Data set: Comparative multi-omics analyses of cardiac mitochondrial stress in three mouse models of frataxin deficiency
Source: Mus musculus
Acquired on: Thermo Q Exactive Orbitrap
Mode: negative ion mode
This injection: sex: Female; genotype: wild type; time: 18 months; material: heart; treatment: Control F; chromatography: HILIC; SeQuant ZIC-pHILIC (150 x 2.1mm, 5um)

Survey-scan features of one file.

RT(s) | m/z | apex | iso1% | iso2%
232 | 119.039 | 1.4e4 | - | -
233 | 204.924 | 1.7e4 | - | -
233 | 199.061 | 1.5e4 | - | -
234 | 125.900 | 1.9e4 | - | -
236 | 171.012 | 1.6e4 | - | -
236 | 145.999 | 1.5e4 | - | -
237 | 211.072 | 4.8e4 | - | -
237 | 109.001 | 4.3e4 | - | -
237 | 102.028 | 1.7e4 | - | -
238 | 149.946 | 3.0e4 | - | -
238 | 212.056 | 1.5e4 | - | -
240 | 109.008 | 4.1e4 | - | -
240 | 220.101 | 2.2e4 | - | -
240 | 118.030 | 1.5e4 | - | -
241 | 130.042 | 5.8e4 | - | -
241 | 94.925 | 3.8e4 | - | -
241 | 148.023 | 1.7e4 | - | -
241 | 213.150 | 1.6e4 | - | -
244 | 129.030 | 1.3e5 | - | -
244 | 308.100 | 1.8e4 | - | -
244 | 148.999 | 1.5e4 | - | -
245 | 213.044 | 5.6e4 | - | -
245 | 121.041 | 4.2e4 | - | -
246 | 202.108 | 2.6e4 | - | -
248 | 121.944 | 8.7e4 | - | -
249 | 92.928 | 5.4e4 | - | -
249 | 248.079 | 2.6e4 | - | -
250 | 125.900 | 1.8e4 | - | -
250 | 193.062 | 1.8e4 | - | -
250 | 119.039 | 1.5e4 | - | -
252 | 236.093 | 2.4e4 | - | -
254 | 136.049 | 2.0e4 | - | -
254 | 201.077 | 1.6e4 | - | -
255 | 187.061 | 2.2e4 | - | -
255 | 152.001 | 1.9e4 | - | -
255 | 183.041 | 1.9e4 | - | -
255 | 109.009 | 1.8e4 | - | -
255 | 301.056 | 1.7e4 | - | -
255 | 395.089 | 1.4e4 | - | -
255 | 156.965 | 1.4e4 | - | -
257 | 121.041 | 4.3e4 | - | -
257 | 109.034 | 1.8e4 | - | -
257 | 206.082 | 1.6e4 | - | -
258 | 117.075 | 1.6e4 | - | -
258 | 389.291 | 1.4e4 | - | -
259 | 202.014 | 1.6e4 | - | -
259 | 195.030 | 1.6e4 | - | -
259 | 163.061 | 1.4e4 | - | -
261 | 130.042 | 5.2e4 | - | -
261 | 144.981 | 1.9e4 | - | -
261 | 174.077 | 1.8e4 | - | -
261 | 151.008 | 1.5e4 | - | -
262 | 149.989 | 8.3e4 | - | -
262 | 149.989 | 7.3e4 | - | -
262 | 121.041 | 4.1e4 | - | -
262 | 130.061 | 2.4e4 | - | -
262 | 149.947 | 1.8e4 | - | -
263 | 234.098 | 8.1e4 | - | -
263 | 264.109 | 2.8e4 | - | -
263 | 293.176 | 2.1e4 | - | -
263 | 166.025 | 1.6e4 | - | -
263 | 179.071 | 1.6e4 | - | -
263 | 211.134 | 1.6e4 | - | -
263 | 168.989 | 1.5e4 | - | -
265 | 203.046 | 1.5e4 | - | -
266 | 112.987 | 3.6e4 | - | -
266 | 145.062 | 1.7e4 | - | -
267 | 109.000 | 3.8e4 | - | -
269 | 103.957 | 2.5e4 | - | -
269 | 238.927 | 1.9e4 | - | -
269 | 222.937 | 1.5e4 | - | -
269 | 183.041 | 1.5e4 | - | -
270 | 147.946 | 8.2e4 | - | -
270 | 205.867 | 5.6e4 | - | -
270 | 203.869 | 5.4e4 | - | -
270 | 214.833 | 5.2e4 | - | -
270 | 154.026 | 4.6e4 | - | -
270 | 212.835 | 4.4e4 | - | -
270 | 221.800 | 3.6e4 | - | -
270 | 192.103 | 1.7e4 | - | -
270 | 247.893 | 1.5e4 | - | -
271 | 125.900 | 1.1e5 | - | -
271 | 146.908 | 6.8e4 | - | -
271 | 149.945 | 5.8e4 | - | -
271 | 223.798 | 4.7e4 | - | -
271 | 122.072 | 4.7e4 | - | -
271 | 225.796 | 2.5e4 | - | -
271 | 158.871 | 2.2e4 | - | -
271 | 216.830 | 1.7e4 | - | -
273 | 169.834 | 4.6e4 | - | -
273 | 127.897 | 4.4e4 | - | -
273 | 171.831 | 2.5e4 | - | -
273 | 220.082 | 1.9e4 | - | -
273 | 140.072 | 1.9e4 | - | -
273 | 150.948 | 1.7e4 | - | -
274 | 115.940 | 1.6e4 | - | -
275 | 160.040 | 1.1e5 | - | -
275 | 148.906 | 3.1e4 | - | -
276 | 132.982 | 2.2e4 | - | -
278 | 172.098 | 4.3e4 | - | -
278 | 144.045 | 1.8e4 | - | -
278 | 149.977 | 1.4e4 | - | -
279 | 121.031 | 1.7e4 | - | -
279 | 193.062 | 1.6e4 | - | -
279 | 246.057 | 1.4e4 | - | -
280 | 287.088 | 1.0e5 | - | -
280 | 110.001 | 3.8e4 | - | -
280 | 121.041 | 3.7e4 | - | -
280 | 261.134 | 2.8e4 | - | -
280 | 232.046 | 1.5e4 | - | -
282 | 134.865 | 2.2e4 | - | -
282 | 149.984 | 1.9e4 | - | -
283 | 290.063 | 1.1e5 | - | -
283 | 112.987 | 4.2e4 | - | -
283 | 109.000 | 4.0e4 | - | -
283 | 246.981 | 1.5e4 | - | -
284 | 130.042 | 4.8e4 | - | -
284 | 183.066 | 2.2e4 | - | -
284 | 195.933 | 1.6e4 | - | -
286 | 132.868 | 3.3e4 | - | -
286 | 116.043 | 1.9e4 | - | -
287 | 181.009 | 3.9e4 | - | -
287 | 274.962 | 1.9e4 | - | -
288 | 120.066 | 2.5e4 | - | -
288 | 166.993 | 1.8e4 | - | -
288 | 239.067 | 1.7e4 | - | -
288 | 112.017 | 1.5e4 | - | -
289 | 192.088 | 8.0e4 | - | -
289 | 167.837 | 4.4e4 | - | -
289 | 119.039 | 1.6e4 | - | -
291 | 222.098 | 1.7e5 | - | -
291 | 170.833 | 8.0e4 | - | -
291 | 200.051 | 7.7e4 | - | -
291 | 225.073 | 3.9e4 | - | -
291 | 174.829 | 2.0e4 | - | -
291 | 187.072 | 1.5e4 | - | -
292 | 121.041 | 4.1e4 | - | -
296 | 349.021 | 1.7e4 | - | -
297 | 192.066 | 8.6e4 | - | -
297 | 168.836 | 5.1e4 | - | -
297 | 172.830 | 4.3e4 | - | -
297 | 322.002 | 1.5e4 | - | -
298 | 130.042 | 4.6e4 | - | -
298 | 194.049 | 1.7e4 | - | -
298 | 83.014 | 1.6e4 | - | -
298 | 328.081 | 1.6e4 | - | -
300 | 266.041 | 3.9e4 | - | -
300 | 238.087 | 3.2e4 | - | -
300 | 220.065 | 1.8e4 | - | -
300 | 119.030 | 1.6e4 | - | -
300 | 160.025 | 1.6e4 | - | -
301 | 264.044 | 1.1e5 | - | -
301 | 493.119 | 1.9e4 | - | -
302 | 413.178 | 1.5e5 | 21 | -
302 | 435.160 | 1.1e5 | - | -
302 | 246.078 | 4.7e4 | - | -
302 | 209.949 | 4.3e4 | - | -
302 | 290.068 | 3.8e4 | - | -
302 | 109.001 | 3.4e4 | - | -
302 | 125.061 | 1.6e4 | - | -
302 | 157.014 | 1.5e4 | - | -
303 | 269.081 | 5.4e4 | - | -
303 | 125.900 | 3.6e4 | - | -
303 | 150.004 | 1.6e4 | - | -
303 | 162.982 | 1.6e4 | - | -
305 | 288.089 | 1.2e5 | 13 | -
305 | 364.075 | 3.8e4 | - | -
305 | 207.085 | 3.3e4 | - | -
305 | 79.957 | 2.1e4 | - | -
305 | 109.010 | 1.6e4 | - | -
306 | 291.063 | 1.6e5 | - | -
306 | 150.001 | 9.1e4 | - | -
306 | 109.008 | 3.9e4 | - | -
306 | 206.094 | 3.2e4 | - | -
306 | 177.048 | 2.3e4 | - | -
306 | 436.163 | 2.0e4 | - | -
306 | 151.021 | 1.6e4 | - | -
306 | 136.051 | 1.6e4 | - | -
307 | 109.034 | 1.5e4 | - | -
308 | 226.049 | 3.1e4 | - | -
308 | 179.056 | 2.3e4 | - | -
308 | 174.019 | 1.5e4 | - | -
308 | 110.044 | 1.5e4 | - | -
308 | 340.030 | 1.5e4 | - | -
310 | 187.010 | 2.4e4 | - | -
310 | 198.077 | 2.0e4 | - | -
310 | 215.994 | 1.7e4 | - | -
310 | 125.007 | 1.5e4 | - | -
311 | 138.039 | 2.1e4 | - | -
311 | 370.091 | 2.1e4 | - | -
311 | 140.071 | 1.7e4 | - | -
312 | 109.000 | 3.6e4 | - | -
312 | 246.171 | 1.9e4 | - | -
312 | 117.929 | 1.8e4 | - | -
312 | 195.933 | 1.7e4 | - | -
313 | 87.045 | 1.2e5 | - | -
313 | 134.040 | 4.3e4 | - | -
313 | 125.900 | 3.6e4 | - | -
313 | 186.150 | 3.3e4 | - | -
313 | 250.093 | 3.2e4 | - | -
313 | 188.002 | 2.9e4 | - | -
313 | 230.140 | 2.5e4 | - | -
313 | 155.010 | 2.2e4 | - | -
313 | 301.981 | 2.0e4 | - | -
313 | 177.092 | 1.9e4 | - | -
313 | 198.975 | 1.9e4 | - | -
313 | 198.041 | 1.6e4 | - | -
315 | 209.045 | 1.0e5 | - | -
315 | 121.944 | 5.4e4 | - | -
315 | 92.928 | 3.4e4 | - | -
315 | 135.012 | 2.8e4 | - | -
315 | 152.071 | 2.5e4 | - | -
315 | 119.025 | 2.2e4 | - | -
315 | 94.925 | 2.1e4 | - | -
315 | 163.061 | 1.8e4 | - | -
316 | 158.118 | 5.7e4 | - | -
316 | 557.257 | 5.0e4 | - | -
316 | 160.061 | 2.1e4 | - | -
316 | 175.061 | 1.8e4 | - | -
316 | 83.014 | 1.7e4 | - | -
317 | 188.093 | 3.8e4 | - | -
317 | 290.161 | 3.0e4 | - | -
317 | 96.987 | 2.0e4 | - | -
318 | 125.900 | 5.5e4 | - | -
318 | 130.042 | 5.4e4 | - | -
318 | 121.041 | 3.7e4 | - | -
318 | 154.025 | 3.4e4 | - | -
318 | 119.976 | 3.4e4 | - | -
318 | 208.061 | 3.3e4 | - | -
318 | 213.015 | 2.3e4 | - | -
318 | 145.014 | 2.3e4 | - | -
318 | 135.056 | 2.1e4 | - | -
319 | 137.010 | 2.4e4 | - | -
319 | 301.057 | 2.3e4 | - | -
319 | 175.025 | 2.2e4 | - | -
319 | 126.936 | 2.2e4 | - | -
321 | 380.082 | 1.2e5 | - | -
321 | 114.936 | 1.0e5 | - | -
321 | 190.054 | 8.9e4 | - | -
321 | 366.014 | 5.8e4 | - | -
321 | 137.967 | 3.3e4 | - | -
321 | 302.204 | 2.4e4 | - | -
322 | 302.080 | 8.7e4 | - | -
322 | 136.015 | 2.7e4 | - | -
322 | 312.050 | 2.6e4 | - | -
323 | 134.052 | 1.6e5 | - | -
323 | 178.051 | 1.6e5 | - | -
323 | 134.042 | 1.4e5 | - | -
323 | 81.529 | 1.3e5 | - | -
323 | 134.051 | 1.1e5 | - | -
323 | 408.101 | 9.0e4 | 40 | -
323 | 134.040 | 8.3e4 | - | -
323 | 137.987 | 4.8e4 | - | -
323 | 185.057 | 2.9e4 | - | -
323 | 166.025 | 2.4e4 | - | -
324 | 267.086 | 1.5e5 | - | -
324 | 309.096 | 9.6e4 | - | -
324 | 384.152 | 7.3e4 | - | -
324 | 327.121 | 4.4e4 | - | -
324 | 541.172 | 3.9e4 | - | -
324 | 364.066 | 3.7e4 | - | -
324 | 350.071 | 3.6e4 | - | -
324 | 75.518 | 3.4e4 | - | -
324 | 267.108 | 2.6e4 | - | -
324 | 381.085 | 2.5e4 | - | -
325 | 107.036 | 1.1e5 | - | -
325 | 324.048 | 8.1e4 | - | -
325 | 424.077 | 6.3e4 | - | -
325 | 288.072 | 6.1e4 | - | -
325 | 126.987 | 5.7e4 | - | -
325 | 125.900 | 5.1e4 | - | -
325 | 506.081 | 2.9e4 | - | -
325 | 328.187 | 2.6e4 | - | -
325 | 273.091 | 2.5e4 | - | -
325 | 201.077 | 2.4e4 | - | -
327 | 408.113 | 1.4e5 | - | -
327 | 156.991 | 9.1e4 | - | -
327 | 430.095 | 6.7e4 | - | -
327 | 325.952 | 5.6e4 | - | -
327 | 214.523 | 3.2e4 | - | -
327 | 445.147 | 3.0e4 | - | -
327 | 154.993 | 2.5e4 | - | -
327 | 490.103 | 2.4e4 | - | -
327 | 222.098 | 2.4e4 | - | -
327 | 301.926 | 2.4e4 | - | -
328 | 555.167 | 3.9e4 | - | -
328 | 305.023 | 3.8e4 | - | -
328 | 229.039 | 3.4e4 | - | -
328 | 118.059 | 2.7e4 | - | -
328 | 128.018 | 2.4e4 | - | -
328 | 144.038 | 2.3e4 | - | -
328 | 144.981 | 2.3e4 | - | -
328 | 186.041 | 2.2e4 | - | -
328 | 293.176 | 2.1e4 | - | -
329 | 118.969 | 6.9e4 | - | -
329 | 370.074 | 4.6e4 | - | -
329 | 124.007 | 4.0e4 | - | -
329 | 99.045 | 3.2e4 | - | -
330 | 130.042 | 4.5e4 | - | -
330 | 356.121 | 3.6e4 | - | -
330 | 80.975 | 2.8e4 | - | -
330 | 134.090 | 2.3e4 | - | -
330 | 193.062 | 1.9e4 | - | -
330 | 187.061 | 1.9e4 | - | -
330 | 76.012 | 1.8e4 | - | -
331 | 172.021 | 4.3e4 | - | -
331 | 194.013 | 4.2e4 | - | -
331 | 107.025 | 2.4e4 | - | -
331 | 241.035 | 2.3e4 | - | -
331 | 101.981 | 2.1e4 | - | -
331 | 127.897 | 1.8e4 | - | -
331 | 186.077 | 1.8e4 | - | -
333 | 210.044 | 1.2e5 | - | -
333 | 143.991 | 1.1e5 | - | -
333 | 223.020 | 1.1e5 | - | -
333 | 133.992 | 5.0e4 | - | -
333 | 401.144 | 2.9e4 | - | -
333 | 246.981 | 2.9e4 | - | -
333 | 191.010 | 2.4e4 | - | -
333 | 284.990 | 2.0e4 | - | -
333 | 477.141 | 2.0e4 | - | -
333 | 300.009 | 1.8e4 | - | -
333 | 119.039 | 1.5e4 | - | -
333 | 125.044 | 1.5e4 | - | -
334 | 219.977 | 7.1e4 | - | -
334 | 149.988 | 5.6e4 | - | -
334 | 218.049 | 4.2e4 | - | -
334 | 281.249 | 2.2e4 | - | -
334 | 94.925 | 2.1e4 | - | -
334 | 141.092 | 2.0e4 | - | -
334 | 145.025 | 1.6e4 | - | -
335 | 197.043 | 1.4e5 | - | -
335 | 170.024 | 1.2e5 | - | -
335 | 184.019 | 3.5e4 | - | -
335 | 125.900 | 3.0e4 | - | -
335 | 198.975 | 2.6e4 | - | -
335 | 204.000 | 2.5e4 | - | -
335 | 100.012 | 1.9e4 | - | -
336 | 274.962 | 4.6e4 | - | -
336 | 92.928 | 3.5e4 | - | -
336 | 215.994 | 1.9e4 | - | -
336 | 153.981 | 1.6e4 | - | -
338 | 182.023 | 9.3e4 | - | -
338 | 149.988 | 6.2e4 | - | -
338 | 130.042 | 4.9e4 | - | -
338 | 356.131 | 1.6e4 | - | -
338 | 205.025 | 1.5e4 | - | -
338 | 209.057 | 1.5e4 | - | -
338 | 231.087 | 1.5e4 | - | -
339 | 301.981 | 2.9e4 | - | -
339 | 195.933 | 2.5e4 | - | -
339 | 258.984 | 2.2e4 | - | -
339 | 145.041 | 2.2e4 | - | -
339 | 213.067 | 2.0e4 | - | -
339 | 192.103 | 1.8e4 | - | -
339 | 213.150 | 1.8e4 | - | -
339 | 251.114 | 1.6e4 | - | -
339 | 83.014 | 1.5e4 | - | -
340 | 310.114 | 4.9e4 | - | -
340 | 178.072 | 3.9e4 | - | -
340 | 214.049 | 3.4e4 | - | -
340 | 149.010 | 3.1e4 | - | -
340 | 188.072 | 2.4e4 | - | -
340 | 334.187 | 2.4e4 | - | -
340 | 177.048 | 2.4e4 | - | -
340 | 119.039 | 1.7e4 | - | -
340 | 119.031 | 1.7e4 | - | -
340 | 206.046 | 1.6e4 | - | -
340 | 277.144 | 1.6e4 | - | -
340 | 126.970 | 1.5e4 | - | -
340 | 110.044 | 1.4e4 | - | -
341 | 210.008 | 3.9e4 | - | -
341 | 206.067 | 2.9e4 | - | -
341 | 125.900 | 2.5e4 | - | -
341 | 152.071 | 2.0e4 | - | -
341 | 241.068 | 1.7e4 | - | -
341 | 187.015 | 1.6e4 | - | -
341 | 166.026 | 1.5e4 | - | -
341 | 143.054 | 1.4e4 | - | -
343 | 116.043 | 1.5e4 | - | -
344 | 194.049 | 3.5e4 | - | -
344 | 204.088 | 3.1e4 | - | -
344 | 338.998 | 2.0e4 | - | -
344 | 168.914 | 1.6e4 | - | -
344 | 112.055 | 1.5e4 | - | -
345 | 463.012 | 2.0e4 | - | -
345 | 456.995 | 1.7e4 | - | -
345 | 150.948 | 1.4e4 | - | -
347 | 170.082 | 2.5e4 | - | -
347 | 138.002 | 2.1e4 | - | -
347 | 202.051 | 1.9e4 | - | -
347 | 198.077 | 1.9e4 | - | -
347 | 132.900 | 1.5e4 | - | -
348 | 113.049 | 3.3e4 | - | -
349 | 186.113 | 2.9e4 | - | -
349 | 141.067 | 1.8e4 | - | -
350 | 176.039 | 8.7e4 | - | -
350 | 356.965 | 2.4e4 | - | -
350 | 177.034 | 2.0e4 | - | -
350 | 96.987 | 2.0e4 | - | -
